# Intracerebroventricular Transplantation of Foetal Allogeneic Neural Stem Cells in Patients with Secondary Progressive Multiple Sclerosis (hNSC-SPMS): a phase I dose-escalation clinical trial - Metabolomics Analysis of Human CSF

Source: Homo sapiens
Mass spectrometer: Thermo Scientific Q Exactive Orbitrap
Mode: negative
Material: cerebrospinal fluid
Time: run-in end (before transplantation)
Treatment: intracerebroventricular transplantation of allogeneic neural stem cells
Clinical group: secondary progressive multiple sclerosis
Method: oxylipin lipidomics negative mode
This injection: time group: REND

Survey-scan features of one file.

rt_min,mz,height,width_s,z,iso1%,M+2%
3.01,118.9256,5.1e4,2,-,-,-
3.01,528.2640,3.7e4,4,-,-,-
3.01,567.3177,2.0e4,2,-,-,-
3.02,160.8918,7.9e4,150,-,-,-
3.02,223.3758,2.2e4,3,-,-,-
3.03,221.0817,1.9e5,5,1,12,-
3.03,289.0696,4.5e4,4,-,-,-
3.03,302.0052,5.4e4,3,-,-,-
3.03,303.0026,4.6e4,3,-,-,-
3.03,613.3597,4.1e4,2,-,-,-
3.03,347.0114,3.2e4,2,-,-,-
3.04,281.1371,4.2e4,8,-,-,-
3.04,282.9951,3.8e4,4,-,-,-
3.05,299.1866,2.7e4,9,-,-,-
3.05,329.2336,3.1e4,5,-,-,-
3.06,173.0298,2.2e4,66,-,-,-
3.07,317.1971,2.6e4,2,-,-,-
3.08,357.0142,6.0e4,4,1,32,21
3.08,367.1589,2.9e4,3,-,-,-
3.09,375.0247,1.4e5,3,1,29,18
3.09,251.1272,2.2e4,6,-,-,-
3.09,118.9256,5.7e4,7,-,-,-
3.09,465.2495,4.2e4,3,-,-,-
3.09,439.1530,3.6e4,10,-,-,-
3.10,229.1443,1.3e5,8,1,13,-
3.11,299.0439,2.8e5,3,-,-,-
3.11,315.0581,1.6e5,3,-,-,-
3.11,291.0162,6.3e4,2,-,-,-
3.11,351.0346,6.3e4,2,-,-,-
3.11,403.9461,5.3e4,3,1,32,53
3.11,413.9749,4.2e4,2,-,-,-
3.11,300.0432,3.5e4,3,-,-,-
3.11,316.0569,2.9e4,3,-,-,-
3.11,353.0314,2.6e4,2,-,-,-
3.11,317.0546,2.3e4,3,-,-,-
3.11,223.3758,2.2e4,7,-,-,-
3.11,295.1553,2.0e4,4,-,-,-
3.11,511.2914,6.4e4,2,1,31,-
3.11,329.0622,2.4e4,3,-,-,-
3.11,385.0216,2.1e4,2,-,-,-
3.11,198.9411,2.0e4,47,-,-,-
3.12,195.1021,2.2e5,4,1,11,-
3.12,261.0745,1.1e5,4,1,13,-
3.12,116.9198,5.4e4,85,-,-,-
3.12,261.0672,2.2e4,2,-,-,-
3.12,151.1118,2.1e4,3,-,-,-
3.12,509.2391,2.0e4,6,-,-,-
3.13,130.9825,4.2e4,147,-,-,-
3.13,624.3393,2.5e4,2,-,-,-
3.14,249.1132,5.0e4,6,-,-,-
3.15,464.3019,2.2e5,2,1,26,-
3.15,256.1919,1.2e5,2,-,-,-
3.15,395.1899,1.1e5,3,1,19,-
3.15,289.1059,3.5e4,8,-,-,-
3.15,218.1186,2.9e4,3,-,-,-
3.15,252.1065,2.1e4,2,-,-,-
3.16,221.1181,1.2e5,7,1,13,-
3.18,259.1187,2.0e4,4,-,-,-
3.19,350.1975,2.0e4,4,-,-,-
3.20,195.1385,3.3e4,3,-,-,-
3.21,215.1649,7.2e4,9,-,-,-
3.21,161.8932,4.0e4,148,-,-,-
3.22,315.1814,9.9e4,4,1,19,-
3.22,209.1543,1.6e5,4,1,11,-
3.22,253.1445,9.0e4,4,-,-,-
3.22,118.9256,6.5e4,9,-,-,-
3.22,591.3192,5.1e4,3,1,48,-
3.22,324.2180,4.7e4,2,-,-,-
3.23,321.1321,2.2e4,4,-,-,-
3.27,373.0453,3.1e5,6,1,21,16
3.27,193.0864,1.5e5,3,-,-,-
3.27,427.0325,2.3e4,3,-,-,-
3.27,299.0267,2.6e5,6,-,-,-
3.27,255.0546,4.5e4,2,-,-,-
3.27,201.9403,2.2e4,37,-,-,-
3.28,316.0572,1.7e5,2,-,-,-
3.28,369.1742,1.6e5,3,1,26,-
3.28,300.0257,5.5e4,6,-,-,-
3.28,293.0128,4.4e4,2,-,-,-
3.28,499.2922,4.4e4,4,-,-,-
3.28,359.0217,4.2e4,3,-,-,-
3.28,301.0236,4.2e4,7,-,-,-
3.28,330.2368,3.7e4,3,-,-,-
3.28,399.0100,3.2e4,2,-,-,-
3.28,283.1918,2.8e4,7,-,-,-
3.28,463.9569,2.5e4,3,-,-,-
3.28,405.0272,2.1e4,1,-,-,-
3.28,283.0860,2.0e4,3,-,-,-
3.28,385.0240,2.5e5,3,1,22,10
3.28,300.0430,2.0e5,3,1,9,-
3.28,320.0327,2.0e5,3,-,-,-
3.28,403.9460,1.2e5,3,1,29,51
3.28,419.9604,1.1e5,3,-,-,-
3.28,180.9726,1.0e5,72,-,-,-
3.28,413.9749,9.3e4,3,-,-,-
3.28,357.0152,8.9e4,2,1,23,-
3.28,208.9754,8.7e4,3,-,-,-
3.28,527.0207,8.2e4,2,-,-,-
3.28,154.9463,8.0e4,3,-,-,-
3.28,434.9911,7.9e4,2,-,-,-
3.28,301.0407,7.8e4,3,-,-,-
3.28,686.0129,7.8e4,2,1,57,34
3.28,159.9747,7.6e4,76,-,-,-
3.28,227.9859,7.6e4,3,-,-,-
3.28,371.9753,6.3e4,3,-,-,-
3.28,370.9774,6.3e4,2,-,-,-
3.28,454.9814,6.3e4,2,-,-,-
3.28,461.9598,6.2e4,3,-,-,-
3.28,245.9964,6.1e4,2,-,-,-
3.28,453.0125,5.9e4,2,-,-,-
3.28,292.0154,5.0e4,3,-,-,-
3.28,400.9893,4.9e4,3,-,-,-
3.28,385.0117,4.7e4,2,-,-,-
3.28,397.0033,4.6e4,2,-,-,-
3.28,241.1809,4.6e4,148,-,-,-
3.28,416.9622,4.3e4,2,-,-,-
3.28,372.9728,4.0e4,2,-,-,-
3.28,431.0311,3.6e4,3,-,-,-
3.28,446.9945,3.6e4,2,-,-,-
3.28,684.0360,3.5e4,1,-,-,-
3.28,255.1966,3.4e4,146,-,-,-
3.28,215.0044,3.3e4,3,-,-,-
3.28,282.9952,3.2e4,1,-,-,-
3.28,409.9317,2.7e4,2,-,-,-
3.28,486.9500,2.7e4,2,-,-,-
3.28,393.0531,2.6e4,2,-,-,-
3.28,359.0033,2.5e4,2,-,-,-
3.28,408.9330,2.5e4,1,-,-,-
3.28,405.0531,2.4e4,1,-,-,-
3.28,457.9650,2.4e4,2,-,-,-
3.28,368.9772,2.4e4,3,-,-,-
3.28,468.9766,2.2e4,2,-,-,-
3.29,407.0688,2.5e5,3,1,26,14
3.29,287.0446,1.5e5,2,-,-,-
3.29,272.9926,1.0e5,2,-,-,-
3.29,375.0246,1.0e5,3,1,22,29
3.29,418.9622,8.2e4,3,-,-,-
3.29,301.0057,8.2e4,3,-,-,-
3.29,321.0301,7.2e4,2,-,-,-
3.29,421.0845,6.9e4,2,-,-,-
3.29,420.9585,6.6e4,2,1,40,-
3.29,228.9833,6.4e4,2,-,-,-
3.29,594.1232,4.8e4,102,-,-,-
3.29,561.9755,4.6e4,2,-,-,-
3.29,364.9311,4.4e4,1,-,-,-
3.29,246.9942,4.2e4,2,-,-,-
3.29,436.9702,3.5e4,1,-,-,-
3.29,407.0066,3.4e4,2,-,-,-
3.29,487.9479,3.3e4,2,-,-,-
3.29,271.1916,2.5e4,10,-,-,-
3.29,359.0844,2.4e4,7,-,-,-
3.29,296.5123,2.2e4,2,-,-,-
3.29,415.0141,2.1e4,1,-,-,-
3.29,627.3747,2.1e4,3,-,-,-
3.29,270.2156,2.1e4,85,-,-,-
3.30,227.1650,1.1e5,7,1,16,-
3.30,261.0985,2.8e4,12,-,-,-
3.30,127.0388,2.8e4,9,-,-,-
3.30,179.0818,2.1e4,25,-,-,-
3.31,498.2899,1.2e5,2,-,-,-
3.31,217.1123,3.2e4,63,-,-,-
3.31,191.1071,2.8e4,3,-,-,-
3.33,177.0913,3.1e4,4,-,-,-
3.34,285.2072,3.1e4,9,-,-,-
3.36,325.2023,3.5e4,2,-,-,-
3.36,204.9400,2.7e4,68,-,-,-
3.36,397.2209,2.3e4,2,-,-,-
3.37,329.2336,2.0e5,5,1,20,-
3.38,464.1133,1.8e5,188,-,-,-
3.38,373.9532,1.4e5,1,-,-,-
3.38,199.1334,1.1e5,60,-,-,-
3.40,242.0383,2.5e5,4,-,-,-
3.40,411.2386,2.1e5,2,-,-,-
3.40,150.9875,1.6e5,3,-,-,-
3.40,225.7567,1.6e5,3,-,-,-
3.40,284.0851,1.4e5,3,-,-,-
3.40,375.0241,1.1e5,4,-,-,-
3.40,384.9500,1.0e5,4,-,-,-
3.40,327.0339,9.4e4,4,-,-,-
3.40,150.0078,2.9e5,3,-,-,-
3.40,221.0483,2.6e5,2,-,-,-
3.40,224.6719,2.6e5,2,-,-,-
3.40,222.3177,1.4e5,2,-,-,-
3.40,162.8925,1.3e5,101,-,-,-
3.40,158.9776,1.3e5,163,-,-,-
3.40,464.2373,9.9e4,3,-,-,-
3.41,373.0450,3.0e5,3,-,-,-
3.41,206.9959,3.0e5,3,-,-,-
3.41,243.0353,2.3e5,4,-,-,-
3.41,192.9804,1.7e5,3,-,-,-
3.41,381.9664,1.5e5,5,-,-,-
3.41,357.0138,1.5e5,3,-,-,-
3.41,307.0470,1.2e5,4,-,-,-
3.41,582.1414,1.1e5,137,-,-,-
3.41,530.0419,1.1e5,3,-,-,-
3.41,118.9609,8.3e4,2,-,-,-
3.41,608.0362,7.8e4,3,-,-,-
3.41,185.1175,2.2e5,4,-,-,-
3.41,164.9265,1.6e5,100,-,-,-
3.41,277.0335,1.6e5,3,-,-,-
3.41,285.0824,1.4e5,3,-,-,-
3.41,600.0257,1.2e5,4,-,-,-
3.41,159.8930,8.0e4,175,-,-,-
3.42,484.9996,1.6e5,5,-,-,-
3.42,730.1783,1.3e5,3,-,-,-
3.42,729.1787,1.1e5,44,-,-,-
3.42,150.0662,9.0e4,27,-,-,-
3.42,137.0709,8.5e4,26,-,-,-
3.42,355.0286,2.6e5,6,-,-,-
3.42,463.2342,2.5e5,5,-,-,-
3.42,373.9531,2.0e5,5,-,-,-
3.42,779.3653,1.1e5,2,-,-,-
3.42,123.0551,9.1e4,31,-,-,-
3.43,655.1598,2.8e5,153,-,-,-
3.43,657.1581,1.4e5,26,-,-,-
3.43,143.0702,8.5e4,34,-,-,-
3.43,594.1232,5.1e4,37,-,-,-
3.43,505.9804,7.7e4,6,-,-,-
3.43,102.9320,4.2e4,2,-,-,-
3.44,203.0596,1.4e5,61,-,-,-
3.44,223.1232,9.5e4,3,-,-,-
3.44,433.9643,6.9e4,3,-,-,-
3.44,744.1408,3.4e4,11,-,-,-
3.44,146.9224,1.1e5,149,-,-,-
3.44,375.9500,7.4e4,4,-,-,-
3.44,134.8935,6.8e4,21,-,-,-
3.44,155.0815,5.6e4,38,-,-,-
3.44,148.9176,5.1e4,1,-,-,-
3.44,363.9252,4.4e4,2,-,-,-
3.44,144.0654,4.3e4,1,-,-,-
3.45,118.9255,7.9e4,4,-,-,-
3.45,465.1106,7.4e4,12,-,-,-
3.45,158.8921,7.3e4,18,-,-,-
3.45,355.9869,6.2e4,2,-,-,-
3.45,215.0090,6.1e4,9,-,-,-
3.45,101.9324,6.0e4,11,-,-,-
3.45,340.9841,6.0e4,2,-,-,-
3.45,164.8945,4.9e4,25,-,-,-
3.45,299.0509,4.0e4,2,-,-,-
3.45,183.0766,2.9e4,3,-,-,-
3.45,581.1408,2.4e5,173,-,-,-
3.45,656.1605,1.6e5,148,-,-,-
3.45,149.9358,9.0e4,20,-,-,-
3.45,382.0027,6.1e4,4,-,-,-
3.45,215.0923,5.0e4,4,-,-,-
3.45,134.0348,4.6e4,30,-,-,-
3.45,127.0136,4.6e4,3,-,-,-
3.45,328.9560,4.5e4,2,-,-,-
3.45,132.8667,4.3e4,13,-,-,-
3.46,243.1602,2.3e5,4,-,-,-
3.46,159.0652,5.7e4,27,-,-,-
3.46,136.8934,4.7e4,1,-,-,-
3.46,215.0534,4.4e4,3,-,-,-
3.46,144.9223,4.1e4,15,-,-,-
3.46,185.0811,4.0e4,28,-,-,-
3.46,208.9530,3.8e4,6,-,-,-
3.46,269.0341,3.6e4,3,-,-,-
3.46,374.9538,2.9e4,2,-,-,-
3.46,114.9349,2.4e4,10,-,-,-
3.46,731.1774,5.3e4,30,-,-,-
3.46,265.1425,4.7e4,4,-,-,-
3.46,163.0867,3.2e4,21,-,-,-
3.46,303.0301,3.2e4,3,-,-,-
3.46,145.9297,3.2e4,10,-,-,-
3.46,204.9661,3.0e4,4,-,-,-
3.46,127.0385,2.9e4,2,-,-,-
3.46,147.0553,2.3e4,14,-,-,-
3.46,167.0438,2.2e4,2,-,-,-
3.46,139.9069,2.1e4,2,-,-,-
3.47,499.0899,1.0e5,25,-,-,-
3.47,147.9202,6.5e4,15,-,-,-
3.47,161.8931,5.0e4,24,-,-,-
3.47,363.0430,3.4e4,2,-,-,-
3.47,148.9790,3.0e4,4,-,-,-
3.47,113.0595,2.3e4,5,-,-,-
3.48,120.0554,1.0e5,30,-,-,-
3.48,494.1100,5.9e4,3,-,-,-
3.48,285.1263,3.9e4,4,-,-,-
3.48,132.9222,3.6e4,56,-,-,-
3.48,152.9775,3.5e4,11,-,-,-
3.48,647.1290,2.8e4,16,-,-,-
3.48,572.1121,2.8e4,16,-,-,-
3.48,145.0607,2.4e4,11,-,-,-
3.48,176.0821,2.0e4,22,-,-,-
3.48,346.0541,9.0e4,3,-,-,-
3.48,551.1477,4.4e4,25,-,-,-
3.48,595.1214,3.9e4,29,-,-,-
3.48,165.0185,3.4e4,30,-,-,-
3.48,183.1381,3.3e4,5,-,-,-
3.48,231.9315,2.9e4,16,-,-,-
3.48,241.1074,2.1e4,28,-,-,-
3.49,193.9259,5.6e4,20,-,-,-
3.49,279.9081,3.3e4,15,-,-,-
3.49,137.0345,2.8e4,2,-,-,-
3.49,178.9481,2.7e4,7,-,-,-
3.49,313.1196,2.5e4,1,-,-,-
3.49,183.1020,2.4e4,26,-,-,-
3.49,200.8581,2.1e4,28,-,-,-
3.49,329.9012,2.1e4,10,-,-,-
3.49,161.0447,4.1e4,28,-,-,-
3.49,209.1287,2.4e4,7,-,-,-
3.49,316.9481,2.2e4,9,-,-,-
3.49,169.0498,2.1e4,3,-,-,-
3.49,271.1912,2.0e4,6,-,-,-
3.50,498.2897,7.6e4,2,1,28,-
3.50,167.0816,3.7e4,52,-,-,-
3.50,273.0981,2.0e4,23,-,-,-
3.50,187.1332,1.1e5,7,-,-,-
3.50,160.8917,9.6e4,26,-,-,-
3.50,247.1699,8.1e4,3,-,-,-
3.50,227.1284,4.1e4,28,-,-,-
3.50,255.1217,3.0e4,5,-,-,-
3.50,375.0425,2.3e4,3,-,-,-
3.51,374.0447,6.5e4,3,-,-,-
3.51,127.0865,4.3e4,25,-,-,-
3.51,171.0191,3.4e4,29,-,-,-
3.51,193.0977,2.9e4,21,-,-,-
3.51,191.9463,2.7e4,19,-,-,-
3.51,267.0723,2.3e4,28,-,-,-
3.52,270.2075,1.4e5,2,1,23,-
3.52,146.9223,8.2e4,18,-,-,-
3.52,165.0659,2.8e4,36,-,-,-
3.52,124.0391,2.4e4,29,-,-,-
3.52,118.9315,2.0e4,28,-,-,-
3.52,257.1034,2.2e4,5,-,-,-
3.53,289.9368,1.2e5,19,-,-,-
3.53,180.9725,7.5e4,16,-,-,-
3.53,445.2963,4.3e4,2,-,-,-
3.53,443.2807,3.3e4,2,-,-,-
3.53,245.9467,2.5e4,18,-,-,-
3.53,493.2445,2.5e4,2,-,-,-
3.53,269.1510,2.4e4,42,-,-,-
3.53,224.1655,6.0e4,2,-,-,-
3.53,235.9258,4.2e4,11,-,-,-
3.53,146.9376,3.7e4,16,-,-,-
3.53,194.0484,2.9e4,8,-,-,-
3.53,139.0502,2.6e4,14,-,-,-
3.53,226.9971,2.3e4,7,-,-,-
3.53,194.9235,2.2e4,28,-,-,-
3.53,206.9722,2.0e4,13,-,-,-
3.54,222.6787,2.2e5,7,-,-,-
3.54,571.1115,4.8e4,17,-,-,-
3.54,199.9404,3.9e4,16,-,-,-
3.54,169.0974,3.2e4,38,-,-,-
3.54,201.9404,1.9e4,23,-,-,-
3.55,202.9389,2.5e4,22,-,-,-
3.55,240.4471,2.1e4,6,-,-,-
3.55,153.0911,2.1e4,23,-,-,-
3.56,222.6836,1.8e5,4,-,-,-
3.56,249.9781,1.5e5,15,-,-,-
3.56,156.8938,7.1e4,21,-,-,-
3.56,209.1176,3.0e4,7,-,-,-
3.56,376.0245,2.2e4,3,-,-,-
3.56,176.9613,2.0e4,6,-,-,-
3.56,102.9319,2.0e4,4,-,-,-
3.56,147.9565,1.9e4,9,-,-,-
3.56,431.2650,4.6e4,1,-,-,-
3.56,183.1132,2.6e4,27,-,-,-
3.56,137.0345,2.6e4,25,-,-,-
3.57,303.9887,9.0e4,23,-,-,-
3.57,235.9438,3.9e4,9,-,-,-
3.57,134.8640,2.4e4,15,-,-,-
3.57,646.1315,2.1e4,15,-,-,-
3.57,459.2027,1.7e5,3,1,30,-
3.57,191.1072,4.3e4,4,-,-,-
3.57,309.1707,2.8e4,3,-,-,-
3.58,239.9030,2.3e4,13,-,-,-
3.58,223.1193,2.3e4,5,-,-,-
3.58,243.1238,2.2e4,15,-,-,-
3.58,208.9758,2.1e4,3,-,-,-
3.58,745.1389,2.0e4,52,-,-,-
3.58,505.0932,2.0e4,2,-,-,-
3.59,195.1384,1.1e5,3,1,13,-
3.59,515.1215,9.1e4,3,1,23,-
3.59,292.9952,2.9e4,3,-,-,-
3.59,211.1332,4.7e4,11,-,-,-
3.59,161.9612,2.0e4,15,-,-,-
3.60,226.0064,3.1e5,4,1,12,7
3.60,227.0040,2.3e5,4,-,-,-
3.60,229.1802,4.0e4,4,-,-,-
3.60,267.9289,2.3e4,16,-,-,-
3.60,351.0345,1.3e5,3,1,19,45
3.60,315.0580,9.1e4,4,1,16,-
3.60,209.1540,3.1e4,7,-,-,-
3.60,361.0635,2.9e4,3,-,-,-
3.60,267.1605,2.8e4,13,-,-,-
3.60,135.0552,2.3e4,23,-,-,-
3.60,405.0898,2.3e4,3,-,-,-
3.61,645.1308,3.3e4,17,-,-,-
3.61,243.0177,2.3e4,3,-,-,-
3.61,155.0703,2.3e4,13,-,-,-
3.62,601.3232,8.2e4,3,1,33,-
3.62,221.0817,2.5e5,6,1,12,-
3.62,325.2496,5.9e4,3,-,-,-
3.62,179.0817,2.1e4,32,-,-,-
3.63,289.0692,3.2e4,4,-,-,-
3.63,533.2392,3.1e4,2,-,-,-
3.63,567.3177,7.7e4,2,1,28,-
3.63,116.9196,4.5e4,35,-,-,-
3.63,391.2857,4.2e4,2,-,-,-
